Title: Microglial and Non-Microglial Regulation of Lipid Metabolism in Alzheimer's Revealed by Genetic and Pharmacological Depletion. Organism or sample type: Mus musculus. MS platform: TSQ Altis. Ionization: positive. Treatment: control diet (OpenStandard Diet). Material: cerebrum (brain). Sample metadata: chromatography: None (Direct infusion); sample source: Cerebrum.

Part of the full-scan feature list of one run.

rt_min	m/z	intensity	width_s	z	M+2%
0.09	698.6	1.3e5	8	-	-
0.10	668.9	1.7e5	5	-	-
0.10	683.1	1.5e5	6	-	-
0.11	803.8	8.5e4	4	-	-
0.12	730.6	8.7e4	8	-	-
0.15	598.3	3.0e6	3	-	-
0.15	597.3	1.6e6	3	-	-
0.15	596.4	9.6e5	3	-	-
0.15	713.9	1.6e5	7	-	-
0.16	684.0	1.5e5	11	-	-
0.16	718.5	1.1e5	10	-	-
0.16	689.6	9.1e4	7	-	-
0.16	773.0	8.4e4	7	-	-
0.19	663.9	1.1e5	7	-	-
0.20	752.5	1.9e5	6	-	-
0.20	759.0	1.1e5	7	-	-
0.20	802.8	9.8e4	10	-	-
0.22	746.2	1.6e5	8	-	-
0.23	732.0	9.6e4	7	-	-
0.25	588.5	1.1e5	4	-	-
0.28	662.4	1.6e6	3	1	-
0.28	661.4	1.3e6	3	-	-
0.28	664.3	8.2e5	3	-	-
0.28	665.3	6.1e5	3	-	-
